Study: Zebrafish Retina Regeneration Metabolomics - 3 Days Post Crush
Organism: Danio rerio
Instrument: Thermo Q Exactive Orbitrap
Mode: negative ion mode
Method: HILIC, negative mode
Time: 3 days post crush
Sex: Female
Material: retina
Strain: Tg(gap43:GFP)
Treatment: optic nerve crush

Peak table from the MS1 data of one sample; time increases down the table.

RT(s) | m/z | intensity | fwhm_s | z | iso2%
138 | 135.043 | 8.6e5 | 18 | - | -
138 | 206.942 | 5.8e5 | 48 | - | -
138 | 224.060 | 2.4e5 | 40 | - | -
138 | 216.945 | 1.4e5 | 29 | - | -
138 | 231.978 | 1.3e5 | 46 | - | -
138 | 125.035 | 1.1e5 | 46 | - | -
139 | 118.040 | 1.1e6 | 39 | - | -
139 | 235.067 | 1.2e5 | 17 | - | -
140 | 189.139 | 1.4e5 | 66 | - | -
140 | 142.025 | 1.3e5 | 21 | - | -
140 | 310.903 | 1.2e5 | 25 | - | -
141 | 170.023 | 1.7e6 | 37 | - | -
141 | 131.071 | 9.7e5 | 45 | 1 | -
141 | 128.009 | 4.7e5 | 22 | - | -
141 | 106.040 | 2.7e5 | 44 | - | -
141 | 214.859 | 2.7e5 | 38 | - | -
141 | 219.064 | 2.4e5 | 21 | - | -
141 | 259.865 | 1.9e5 | 35 | - | -
142 | 216.854 | 2.2e6 | 41 | - | -
142 | 99.008 | 1.2e6 | 16 | - | -
142 | 184.000 | 7.7e5 | 29 | - | -
142 | 197.043 | 6.0e5 | 28 | - | -
142 | 256.847 | 4.9e5 | 42 | - | -
142 | 251.983 | 4.6e5 | 30 | - | -
142 | 333.898 | 3.2e5 | 20 | 1 | -
142 | 249.968 | 1.6e5 | 41 | - | -
142 | 126.019 | 1.3e5 | 65 | - | -
142 | 90.027 | 1.1e5 | 107 | - | -
143 | 174.934 | 1.3e6 | 88 | - | -
143 | 99.925 | 1.1e6 | 5 | - | -
143 | 183.934 | 1.1e6 | 35 | - | -
143 | 132.923 | 1.0e6 | 5 | - | -
143 | 135.043 | 1.0e6 | 13 | 1 | -
143 | 288.930 | 9.3e5 | 37 | 1 | -
143 | 258.865 | 6.9e5 | 35 | - | -
143 | 217.854 | 5.1e5 | 40 | - | -
143 | 158.942 | 5.0e5 | 31 | - | -
143 | 234.973 | 2.9e5 | 34 | - | -
143 | 132.019 | 2.6e5 | 99 | - | -
143 | 293.994 | 2.4e5 | 20 | - | -
143 | 123.019 | 2.3e5 | 74 | - | -
143 | 170.996 | 2.2e5 | 24 | - | -
143 | 115.948 | 2.0e5 | 55 | - | -
143 | 119.060 | 1.6e5 | 27 | - | -
143 | 316.780 | 1.3e5 | 39 | - | -
143 | 199.851 | 1.3e5 | 36 | - | -
143 | 156.920 | 1.3e5 | 30 | - | -
143 | 187.061 | 1.2e5 | 68 | - | -
143 | 107.035 | 1.1e5 | 48 | - | -
144 | 172.020 | 5.4e5 | 38 | - | -
144 | 82.029 | 3.1e5 | 86 | - | -
144 | 112.003 | 1.6e5 | 35 | - | -
144 | 257.847 | 1.3e5 | 47 | - | -
144 | 157.947 | 1.1e5 | 62 | - | -
144 | 208.054 | 1.1e5 | 69 | - | -
145 | 138.055 | 3.8e5 | 27 | - | -
145 | 144.045 | 3.2e5 | 47 | - | -
146 | 119.016 | 2.9e5 | 59 | - | -
146 | 95.024 | 2.6e5 | 48 | - | -
147 | 132.923 | 9.6e5 | 4 | - | -
147 | 134.050 | 1.5e5 | 17 | - | -
147 | 128.034 | 1.4e5 | 44 | - | -
147 | 132.953 | 1.3e5 | 55 | - | -
147 | 108.995 | 1.2e5 | 20 | - | -
148 | 134.049 | 3.6e5 | 7 | - | -
148 | 165.078 | 1.7e5 | 24 | - | -
148 | 132.867 | 1.6e5 | 54 | - | -
148 | 173.009 | 1.5e5 | 38 | - | -
149 | 99.925 | 1.0e6 | 6 | - | -
149 | 118.058 | 6.2e5 | 23 | - | -
149 | 116.930 | 3.9e5 | 6 | - | -
149 | 116.971 | 3.1e5 | 29 | - | -
149 | 119.946 | 2.6e5 | 45 | - | -
149 | 199.025 | 1.7e5 | 35 | - | -
149 | 378.998 | 1.1e5 | 25 | - | -
149 | 403.042 | 1.1e5 | 21 | - | -
150 | 207.051 | 1.2e6 | 65 | - | -
150 | 174.887 | 5.3e5 | 51 | - | -
150 | 160.935 | 4.2e5 | 35 | - | -
150 | 130.956 | 3.2e5 | 49 | - | -
150 | 232.940 | 2.4e5 | 40 | - | -
150 | 92.927 | 2.2e5 | 45 | - | -
150 | 176.884 | 2.0e5 | 37 | - | -
150 | 136.990 | 1.9e5 | 64 | - | -
150 | 207.087 | 1.6e5 | 17 | - | -
150 | 233.030 | 1.6e5 | 38 | - | -
150 | 110.043 | 1.5e5 | 31 | - | -
150 | 199.059 | 1.5e5 | 15 | - | -
150 | 403.138 | 1.4e5 | 10 | - | -
150 | 278.090 | 1.3e5 | 24 | - | -
151 | 235.974 | 1.8e5 | 27 | - | -
151 | 218.852 | 1.4e5 | 43 | - | -
151 | 260.054 | 1.2e5 | 35 | - | -
152 | 99.925 | 9.0e5 | 4 | - | -
152 | 417.323 | 6.0e5 | 45 | 1 | -
152 | 194.906 | 4.6e5 | 38 | - | -
152 | 267.109 | 3.2e5 | 17 | - | -
152 | 156.001 | 3.1e5 | 47 | - | -
152 | 384.153 | 2.9e5 | 15 | - | -
152 | 137.891 | 2.7e5 | 61 | - | -
